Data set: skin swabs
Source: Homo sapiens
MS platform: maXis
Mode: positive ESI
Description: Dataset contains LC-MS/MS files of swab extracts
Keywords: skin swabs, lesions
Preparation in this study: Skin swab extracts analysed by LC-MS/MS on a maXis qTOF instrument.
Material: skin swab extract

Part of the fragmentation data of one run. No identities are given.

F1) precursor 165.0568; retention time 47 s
95.965 3
109.063 8
120.082 64
134.034 7
135.044 25
137.059 8
165.055 100

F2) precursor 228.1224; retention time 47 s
128.955 17
135.995 4
145.953 11
161.102 10
163.944 18
169.976 8
181.942 7
186.975 18
187.956 8
190.061 2
204.969 16
228.124 100

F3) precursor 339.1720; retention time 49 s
116.067 7
158.094 6
165.053 3
175.120 100
175.157 6
176.122 12
295.186 9
306.092 5
339.168 18

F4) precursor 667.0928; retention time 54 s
228.124 8
229.887 6
258.111 7
268.896 5
306.946 4
366.194 4
370.941 4
371.966 5
372.020 4
391.974 9
392.050 5
393.969 4
452.452 5
455.986 4
477.985 7
540.005 12
558.021 5
559.014 5
621.902 8
622.031 100
623.030 24
626.938 5

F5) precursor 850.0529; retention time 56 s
175.979 9
227.916 15
227.962 8
255.098 12
277.920 8
318.792 8
319.934 8
408.712 7
452.872 9
452.944 12
506.158 9
536.974 9
564.000 12
621.985 7
675.992 23
676.940 7
676.986 8
792.693 11
808.006 100
809.006 15
809.118 8
850.042 34

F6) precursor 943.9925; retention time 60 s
319.119 10
434.919 15
452.507 6
722.526 4
759.737 9
804.071 22
847.886 4
867.856 5
888.000 12
943.998 100

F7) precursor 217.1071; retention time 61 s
148.978 32
181.049 23
217.105 100

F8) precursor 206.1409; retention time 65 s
102.059 5
115.037 3
132.095 4
142.086 5
145.938 3
146.064 19
170.074 3
186.958 5
188.071 100
188.125 7
188.178 4
189.075 12
206.142 94

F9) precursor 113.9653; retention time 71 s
86.968 24
105.957 100
113.965 93

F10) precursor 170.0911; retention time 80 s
94.039 10
112.089 8
165.055 100

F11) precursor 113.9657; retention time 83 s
113.966 74
114.098 100

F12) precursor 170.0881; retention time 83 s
105.046 4
109.063 4
116.074 7
134.036 4
135.044 9
158.089 3
165.054 100
166.058 10
167.058 3

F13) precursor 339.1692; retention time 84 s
116.074 6
158.099 8
175.120 100
176.122 11
298.176 3
339.166 28

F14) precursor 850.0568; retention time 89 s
228.113 9
235.061 9
248.919 9
250.926 15
270.854 9
328.975 6
402.969 12
411.931 8
473.956 9
523.934 6
543.954 10
544.955 7
549.835 8
563.989 9
675.965 6
695.997 6
733.601 7
749.216 10
789.733 7
808.002 100
808.160 10
808.982 16

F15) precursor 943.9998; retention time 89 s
180.125 8
204.115 28
214.804 8
254.838 30
341.168 38
344.283 25
464.901 5
517.883 23
537.726 8
639.680 11
688.969 19
700.993 16
703.759 14
763.940 8
899.839 11
924.820 8
943.991 100

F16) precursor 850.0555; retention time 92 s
176.021 16
248.935 18
299.926 13
304.930 16
319.942 26
368.962 14
431.944 18
484.661 20
490.160 22
523.973 19
543.976 17
616.015 18
621.338 13
675.980 61
727.044 20
737.966 15
748.790 14
807.919 15
808.023 100
808.285 20
809.012 33
850.067 40

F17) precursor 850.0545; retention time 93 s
247.014 10
254.927 9
328.982 6
419.827 7
451.954 6
484.118 9
500.981 9
543.963 9
562.832 10
634.755 15
675.995 7
676.976 7
697.013 7
700.774 12
706.451 10
729.873 7
773.659 6
795.588 6
808.000 100
808.047 30
808.993 16
834.634 8

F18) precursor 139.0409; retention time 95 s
95.050 11
121.027 14
121.961 4
139.039 100

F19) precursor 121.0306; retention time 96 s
79.017 39
81.967 5
90.528 49
121.028 100

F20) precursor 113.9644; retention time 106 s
113.023 30
113.965 100
114.289 16

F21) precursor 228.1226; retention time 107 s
86.096 9
116.067 100
135.958 13
141.965 13
164.920 38
186.957 50
187.992 49

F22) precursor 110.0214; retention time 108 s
86.010 45
90.012 51
92.906 18
99.017 33
110.023 100

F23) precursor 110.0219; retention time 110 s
78.000 24
78.100 26
102.033 22
110.020 100

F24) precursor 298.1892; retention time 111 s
103.040 10
119.011 3
133.087 15
172.036 20
181.159 13
207.124 14
231.173 14
235.129 12
244.203 13
253.126 100
257.118 10
257.253 23

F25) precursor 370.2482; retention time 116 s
132.102 100
139.002 59
215.033 44
220.155 53
237.093 69
263.022 56
324.202 46
333.224 33
350.929 47
354.224 50
368.290 43

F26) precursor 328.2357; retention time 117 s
102.058 18
177.112 30
195.121 12
209.101 19
281.124 20
283.180 100
284.177 21
285.278 13
309.256 12
310.198 13
326.026 22
328.231 96

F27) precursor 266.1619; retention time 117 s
125.993 21
133.092 100
226.962 65
238.160 79
249.067 99

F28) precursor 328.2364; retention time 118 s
83.083 6
110.069 7
113.124 7
177.124 7
197.123 7
213.205 4
230.939 7
247.130 14
255.061 7
257.138 6
267.259 5
283.176 100
284.178 21
285.281 13
286.272 4
287.030 5
301.190 10
310.189 17
326.223 11

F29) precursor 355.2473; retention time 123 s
95.086 23
116.073 30
119.073 17
122.029 22
140.071 16
142.939 42
160.096 19
176.132 18
213.080 19
220.950 22
223.105 19
247.046 18
248.146 22
249.993 20
282.197 20
283.183 21
292.086 19
298.048 17
310.186 100
312.994 35
332.036 18
352.034 33

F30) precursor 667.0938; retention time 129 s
254.925 8
265.943 7
271.932 7
285.061 6
290.002 8
329.149 7
331.953 6
333.947 7
351.959 12
373.961 14
387.198 9
393.979 6
457.997 6
482.054 6
483.313 5
505.598 6
563.303 5
568.682 7
621.883 7
622.027 100
622.962 8
623.038 29

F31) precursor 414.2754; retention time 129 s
83.047 100
114.089 62
162.042 92
162.078 16
182.082 47
195.063 43
204.994 84
234.047 69
282.119 54
286.098 85
309.901 21
345.222 59
352.231 37
358.252 68
359.246 64
368.158 76
375.112 61
399.127 67
399.198 67
409.019 22
411.369 75
412.251 62

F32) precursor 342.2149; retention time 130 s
102.059 5
103.041 11
130.085 4
132.074 5
133.087 7
177.112 5
178.108 5
185.097 4
186.122 4
191.091 4
215.173 5
251.144 10
279.149 6
279.986 12
280.992 8
297.156 100
298.160 8
306.189 6
324.060 6
325.212 4
333.255 5
342.211 59

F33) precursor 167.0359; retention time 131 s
79.057 10
105.032 8
117.040 12
117.088 15
125.959 9
149.025 9
149.114 9
150.029 7
151.095 14
153.004 8
167.035 100

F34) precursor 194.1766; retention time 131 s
133.931 49
135.047 100
153.953 97
163.021 60
194.177 97

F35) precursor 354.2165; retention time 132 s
109.067 21
160.095 49
175.095 14
176.130 33
204.118 32
206.993 13
220.146 17
227.143 13
248.151 43
250.150 13
255.130 18
282.214 17
292.173 27
297.259 15
310.193 88
320.192 20
324.198 14
326.210 15
326.258 19
336.201 31
352.204 17
354.221 100

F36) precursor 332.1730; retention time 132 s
120.079 42
149.060 100
182.082 58
193.151 15
228.112 92
240.999 27
265.014 51
275.106 44

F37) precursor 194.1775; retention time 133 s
124.495 20
163.601 90
167.053 100

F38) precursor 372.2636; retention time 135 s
89.059 7
133.087 19
161.111 3
177.108 8
196.125 4
257.100 3
298.152 4
308.216 3
326.212 8
327.199 71
327.270 3
328.166 5
328.204 18
329.204 6
331.224 4
336.208 6
354.215 21
355.165 5
355.208 4
356.151 4
357.211 4
372.258 100

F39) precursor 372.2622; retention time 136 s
131.071 3
131.091 3
133.084 9
177.107 4
177.129 5
206.129 3
221.138 4
239.151 3
283.169 4
284.174 3
325.213 3
326.215 8
327.203 82
328.208 11
328.270 4
333.239 3
335.181 3
354.213 24
355.230 3
357.175 3
370.244 3
372.259 100

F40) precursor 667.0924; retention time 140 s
121.100 10
123.080 13
133.065 8
135.079 11
141.089 9
161.095 9
169.089 8
173.098 9
175.111 9
177.093 8
179.101 8
195.107 10
197.130 14
219.138 12
221.117 11
231.149 8
237.144 13
239.135 8
263.162 9
411.262 10
540.002 11
622.030 100

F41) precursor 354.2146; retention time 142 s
86.098 13
87.045 20
103.042 16
131.071 23
132.073 12
132.102 16
133.084 13
201.122 13
204.126 19
220.159 27
245.083 23
266.160 17
314.209 12
318.186 7
320.163 11
321.199 18
326.225 28
327.218 7
352.255 9
354.217 100

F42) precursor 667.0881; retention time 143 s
101.051 7
105.070 10
121.103 9
123.077 7
165.095 11
195.099 9
209.119 9
225.131 8
299.174 10
307.195 12
309.171 8
334.198 9
349.971 8
399.257 8
401.226 9
403.257 9
447.187 10
477.744 8
478.005 10
540.027 23
622.033 100
623.026 21

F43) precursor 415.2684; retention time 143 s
116.071 7
160.097 15
204.121 18
205.126 5
231.101 4
248.149 14
249.157 6
292.176 11
336.199 7
370.241 5
380.219 9
398.231 100
399.237 19
400.227 3

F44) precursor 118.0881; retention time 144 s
118.086 100
118.129 13

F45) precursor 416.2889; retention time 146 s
110.070 2
118.103 2
133.087 6
177.112 2
191.099 2
221.140 5
239.152 2
283.184 2
327.205 2
336.183 2
351.218 2
370.245 3
371.227 40
372.230 11
373.232 2
373.275 2
398.241 20
399.240 3
400.250 3
401.261 2
414.402 2
416.286 100

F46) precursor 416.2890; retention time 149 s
103.045 2
116.072 2
133.088 5
177.113 7
189.045 2
221.135 3
265.166 4
336.007 1
370.241 3
371.228 47
372.235 8
398.241 26
399.240 9
416.286 100

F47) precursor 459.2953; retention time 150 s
160.097 18
204.121 17
248.148 18
262.163 4
264.176 3
292.173 12
336.202 21
337.200 5
380.223 8
412.242 6
414.265 15
424.248 14
425.257 4
442.263 100
443.263 22
457.275 4

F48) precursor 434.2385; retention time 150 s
94.865 2
143.131 16
159.114 10
164.922 8
166.093 8
209.092 7
228.120 28
229.125 6
233.095 11
233.151 8
234.147 9
238.145 9
302.141 12
304.146 10
306.138 8
372.090 7
401.874 8
411.213 5
427.115 8
432.160 12
432.280 4
434.240 100

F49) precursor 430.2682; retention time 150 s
86.064 4
103.039 5
110.070 3
132.108 4
133.086 8
147.064 3
177.111 3
181.108 3
218.146 9
228.126 5
259.094 4
264.058 3
275.166 3
367.190 3
385.204 47
386.206 8
389.178 5
394.248 4
412.260 6
413.253 5
426.909 4
430.265 100

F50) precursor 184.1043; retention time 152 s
95.051 3
97.969 7
107.050 3
113.965 10
114.105 5
115.089 4
116.075 4
130.094 5
135.044 11
141.065 4
141.954 7
151.039 35
152.043 5
152.103 4
153.042 3
158.091 8
159.972 12
165.059 4
167.116 3
175.119 100
176.129 7
177.973 4

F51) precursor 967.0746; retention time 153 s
229.926 3
321.931 3
367.188 3
789.994 14
921.931 7
922.007 100
923.012 19
923.137 4

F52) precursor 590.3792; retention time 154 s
106.054 10
124.074 8
159.094 13
161.098 11
183.138 8
193.127 7
235.135 8
308.203 8
308.227 6
312.133 7
341.215 11
352.229 12
353.241 6
396.266 8
411.271 7
454.772 8
456.255 11
470.246 10
495.221 7
501.190 8
583.212 7
590.370 100

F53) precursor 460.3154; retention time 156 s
89.062 1
103.041 2
116.066 1
133.086 4
160.098 1
177.112 4
306.192 1
397.204 1
414.272 4
415.251 31
416.258 6
417.259 1
442.093 1
442.264 20
443.229 2
443.270 3
444.272 2
460.311 100

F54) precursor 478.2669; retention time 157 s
127.047 6
187.120 14
189.106 7
194.122 8
198.120 16
217.104 9
245.110 8
255.149 8
277.121 11
305.155 10
328.162 9
336.825 12
351.175 15
355.159 10
371.148 9
371.943 7
427.108 9
432.237 14
475.307 15
476.209 12
476.301 23
478.266 100

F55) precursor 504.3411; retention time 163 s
133.086 7
134.092 3
147.100 3
176.118 3
177.113 6
185.097 4
190.021 3
191.123 3
233.064 3
235.116 3
280.110 3
309.202 4
327.191 3
441.224 3
448.767 4
459.283 24
460.284 5
466.314 3
486.293 17
488.284 4
502.270 3
504.340 100

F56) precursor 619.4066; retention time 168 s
220.149 8
227.936 8
248.152 12
250.158 5
288.932 4
292.174 29
292.919 6
293.182 12
336.206 26
349.967 9
380.228 30
381.238 5
424.260 11
468.283 10
477.995 5
540.024 10
546.344 13
574.343 100
575.343 21
576.354 8
604.359 20
619.405 6

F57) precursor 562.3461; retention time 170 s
184.119 8
199.091 8
218.135 8
221.144 12
230.889 9
256.142 10
303.060 8
307.203 11
324.191 9
341.161 8
350.218 11
367.203 9
407.132 8
484.197 9
499.279 11
514.346 11
517.278 10
544.296 9
545.290 14
545.327 14
550.866 8
562.340 100

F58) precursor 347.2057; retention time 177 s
77.002 5
133.087 39
174.106 23
203.090 20
203.182 16
220.013 18
227.006 11
239.155 24
248.048 17
248.150 19
264.184 15
274.166 21
300.839 13
300.989 6
306.195 18
308.202 24
318.147 13
331.153 27
331.701 100
332.203 34
332.935 6
336.208 67

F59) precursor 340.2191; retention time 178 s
89.061 54
117.062 35
133.085 65
142.092 32
176.131 29
204.132 31
211.125 27
223.157 36
239.147 31
248.151 26
263.174 30
264.151 71
264.182 72
292.178 100
323.276 27
325.230 29
326.310 31
328.694 26
331.702 37
337.195 45
338.074 32
338.264 28

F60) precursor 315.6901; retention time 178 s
89.062 73
149.056 44
188.105 100
196.881 44
232.133 42
251.073 73
252.226 46
263.136 51
297.177 65
299.161 47

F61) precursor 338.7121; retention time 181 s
89.060 88
103.040 20
114.090 19
133.067 29
133.085 20
134.090 40
167.113 34
177.114 18
200.138 17
232.127 28
262.159 100
263.171 33
276.153 24
293.137 21
298.016 22
306.191 44
308.212 33
309.223 18
314.859 19
317.092 23
337.101 41
337.170 53

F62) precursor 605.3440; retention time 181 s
178.117 46
239.152 30
279.214 34
311.087 30
341.094 33
350.160 31
350.213 29
372.204 36
377.203 36
394.253 33
429.259 34
437.234 32
455.275 33
484.006 30
513.027 37
513.821 45
524.263 29
544.266 33
544.355 37
558.336 32
596.274 33
605.344 100

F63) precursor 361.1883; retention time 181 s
89.061 100
133.093 29
134.092 33
149.961 18
169.004 21
196.110 26
204.123 23
218.111 26
221.141 17
248.145 54
249.148 19
262.165 23
264.178 55
292.175 57
300.676 23
306.181 25
336.204 41
353.233 26
353.711 48
354.212 29
358.675 20
361.184 65
